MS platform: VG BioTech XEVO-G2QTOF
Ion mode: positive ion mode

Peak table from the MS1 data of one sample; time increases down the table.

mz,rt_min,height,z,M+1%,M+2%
158.956,9.29,1.7e2,-,-,-
165.988,9.29,1.2e2,-,-,-
186.955,9.29,1.3e2,-,-,-
112.518,9.30,2.9e2,-,-,-
221.973,9.30,2.0e2,-,-,-
279.233,9.30,3.3e2,-,-,-
327.082,9.30,1.6e2,-,-,-
163.039,9.30,1.8e2,-,-,-
141.987,9.31,1.7e2,-,-,-
147.927,9.31,1.6e2,-,-,-
255.237,9.31,1.4e2,-,-,-
284.329,9.31,1.9e2,-,-,-
195.994,9.31,1.5e2,-,-,-
110.020,9.32,2.5e2,-,-,-
160.985,9.32,1.7e2,-,-,-
149.931,9.32,2.0e2,-,-,-
101.069,9.32,1.4e2,-,-,-
255.226,9.33,2.8e2,-,-,-
140.994,9.33,2.7e2,-,-,-
284.908,9.33,1.9e2,-,-,-
130.052,9.33,1.2e2,-,-,-
326.377,9.36,2.5e2,-,-,-
114.017,9.36,1.8e2,-,-,-
94.046,9.36,1.4e2,-,-,-
91.507,9.37,1.6e2,-,-,-
153.128,9.37,1.4e2,-,-,-
281.248,9.37,1.6e2,-,-,-
326.374,9.38,2.0e2,-,-,-
130.049,9.38,1.4e2,-,-,-
279.228,9.38,2.8e2,-,-,-
255.235,9.38,2.6e2,-,-,-
171.146,9.38,1.2e2,-,-,-
131.533,9.39,2.5e2,-,-,-
158.960,9.39,2.4e2,-,-,-
190.954,9.39,2.0e2,-,-,-
297.239,9.39,1.7e2,-,-,-
188.959,9.39,1.5e2,-,-,-
156.989,9.39,1.8e2,-,-,-
286.906,9.39,1.2e2,-,-,-
147.932,9.39,2.0e2,-,-,-
267.169,9.39,1.6e2,-,-,-
241.220,9.39,1.2e2,-,-,-
253.215,9.40,1.4e2,-,-,-
284.913,9.40,1.4e2,-,-,-
132.530,9.40,1.7e2,-,-,-
149.930,9.40,2.3e2,-,-,-
255.229,9.41,2.2e2,-,-,-
355.100,9.42,1.2e2,-,-,-
147.928,9.42,2.0e2,-,-,-
279.224,9.42,1.7e2,-,-,-
165.985,9.42,1.4e2,-,-,-
195.989,9.42,1.7e2,-,-,-
160.980,9.42,1.4e2,-,-,-
281.244,9.43,2.2e2,-,-,-
171.149,9.43,1.4e2,-,-,-
282.249,9.43,1.3e2,-,-,-
256.914,9.44,1.3e2,-,-,-
99.513,9.44,1.3e2,-,-,-
158.963,9.44,2.0e2,-,-,-
143.953,9.44,1.5e2,-,-,-
279.233,9.44,2.7e2,-,-,-
188.960,9.44,1.4e2,-,-,-
169.978,9.44,1.3e2,-,-,-
110.019,9.45,2.2e2,-,-,-
165.981,9.45,1.6e2,-,-,-
227.199,9.45,1.2e2,-,-,-
156.990,9.46,2.2e2,-,-,-
182.959,9.46,1.8e2,-,-,-
90.510,9.46,2.3e2,-,-,-
112.518,9.47,3.9e2,-,-,-
279.228,9.47,2.4e2,-,-,-
165.984,9.47,2.2e2,-,-,-
235.166,9.47,1.5e2,-,-,-
163.036,9.47,1.2e2,-,-,-
131.531,9.48,2.4e2,-,-,-
235.175,9.48,1.2e2,-,-,-
158.959,9.48,2.0e2,-,-,-
297.242,9.48,1.4e2,-,-,-
91.007,9.48,1.4e2,-,-,-
182.962,9.49,2.2e2,-,-,-
147.928,9.50,1.7e2,-,-,-
284.907,9.50,1.6e2,-,-,-
154.966,9.50,1.5e2,-,-,-
140.993,9.51,2.8e2,-,-,-
102.033,9.51,2.0e2,-,-,-
255.233,9.53,4.0e2,-,-,-
147.931,9.54,2.1e2,-,-,-
114.014,9.54,1.2e2,-,-,-
149.931,9.55,2.0e2,-,-,-
185.988,9.55,1.4e2,-,-,-
256.919,9.56,1.8e2,-,-,-
255.231,9.56,2.9e2,-,-,-
188.957,9.56,2.5e2,-,-,-
147.927,9.56,2.0e2,-,-,-
101.073,9.57,1.3e2,-,-,-
113.518,9.57,1.2e2,-,-,-
171.149,9.57,2.4e2,-,-,-
163.036,9.57,1.3e2,-,-,-
283.263,9.58,1.2e2,-,-,-
132.534,9.58,1.2e2,-,-,-
284.912,9.59,2.3e2,-,-,-
156.993,9.59,1.6e2,-,-,-
354.395,9.60,1.8e2,-,-,-
142.988,9.60,1.6e2,-,-,-
256.922,9.60,1.2e2,-,-,-
355.413,9.60,3.6e2,-,-,-
255.227,9.61,3.1e2,-,-,-
255.240,9.61,2.3e2,-,-,-
178.991,9.61,1.6e2,-,-,-
281.258,9.61,1.3e2,-,-,-
153.135,9.61,1.3e2,-,-,-
297.244,9.61,1.3e2,-,-,-
143.960,9.62,1.8e2,-,-,-
160.983,9.62,1.7e2,-,-,-
153.959,9.62,1.2e2,-,-,-
114.017,9.62,1.6e2,-,-,-
101.071,9.62,1.5e2,-,-,-
149.928,9.63,1.6e2,-,-,-
165.982,9.63,1.2e2,-,-,-
190.957,9.63,3.1e2,-,-,-
101.075,9.63,1.2e2,-,-,-
281.249,9.64,3.5e2,-,-,-
195.990,9.64,1.6e2,-,-,-
91.508,9.64,1.2e2,-,-,-
284.907,9.64,1.5e2,-,-,-
188.953,9.64,1.5e2,-,-,-
163.041,9.65,2.2e2,-,-,-
129.514,9.65,1.3e2,-,-,-
142.992,9.65,1.3e2,-,-,-
283.258,9.66,1.2e2,-,-,-
188.960,9.66,2.3e2,-,-,-
223.987,9.67,3.0e2,-,-,-
131.530,9.67,1.9e2,-,-,-
143.959,9.67,1.4e2,-,-,-
114.016,9.67,1.3e2,-,-,-
99.513,9.67,1.3e2,-,-,-
221.976,9.68,2.2e2,-,-,-
284.909,9.68,2.0e2,-,-,-
110.020,9.68,2.0e2,-,-,-
91.503,9.71,3.5e2,-,-,-
279.234,9.71,2.6e2,-,-,-
156.990,9.71,2.2e2,-,-,-
182.955,9.71,1.5e2,-,-,-
101.068,9.71,1.2e2,-,-,-
130.050,9.71,1.4e2,-,-,-
147.930,9.71,1.3e2,-,-,-
297.242,9.71,1.3e2,-,-,-
91.499,9.71,1.2e2,-,-,-
195.994,9.72,1.8e2,-,-,-
153.128,9.72,1.4e2,-,-,-
148.059,9.72,1.3e2,-,-,-
354.404,9.72,2.3e2,-,-,-
101.072,9.73,1.5e2,-,-,-
158.962,9.73,2.2e2,-,-,-
110.018,9.73,2.0e2,-,-,-
147.926,9.73,1.8e2,-,-,-
101.069,9.73,1.5e2,-,-,-
114.017,9.73,1.4e2,-,-,-
141.981,9.74,2.8e2,-,-,-
171.148,9.74,2.0e2,-,-,-
281.250,9.75,2.6e2,-,-,-
256.917,9.75,1.4e2,-,-,-
113.017,9.75,3.4e2,-,-,-
354.419,9.75,2.4e2,-,-,-
143.959,9.76,1.5e2,-,-,-
115.964,9.76,1.3e2,-,-,-
354.410,9.76,3.3e2,-,-,-
283.262,9.76,2.0e2,-,-,-
149.929,9.76,2.0e2,-,-,-
91.505,9.76,2.9e2,-,-,-
113.518,9.77,1.5e2,-,-,-
182.964,9.78,1.8e2,-,-,-
160.981,9.78,1.3e2,-,-,-
147.925,9.78,1.3e2,-,-,-
140.999,9.78,2.6e2,-,-,-
223.989,9.78,2.4e2,-,-,-
284.913,9.78,2.1e2,-,-,-
132.529,9.78,1.9e2,-,-,-
149.932,9.78,1.4e2,-,-,-
195.991,9.79,1.9e2,-,-,-
163.038,9.79,1.7e2,-,-,-
130.050,9.79,1.3e2,-,-,-
91.503,9.80,3.2e2,-,-,-
158.962,9.81,2.3e2,-,-,-
281.248,9.81,2.6e2,-,-,-
143.979,9.81,1.2e2,-,-,-
147.931,9.82,2.4e2,-,-,-
165.985,9.82,1.3e2,-,-,-
284.916,9.82,2.0e2,-,-,-
295.227,9.83,1.5e2,-,-,-
277.180,9.83,1.5e2,-,-,-
283.265,9.83,1.8e2,-,-,-
85.077,9.84,1.2e2,-,-,-
496.343,9.84,2.3e2,-,-,-
221.978,9.84,1.3e2,-,-,-
106.086,9.84,1.2e2,-,-,-
114.019,9.84,1.3e2,-,-,-
279.233,9.85,2.9e2,-,-,-
221.974,9.88,1.7e2,-,-,-
99.513,9.88,1.2e2,-,-,-
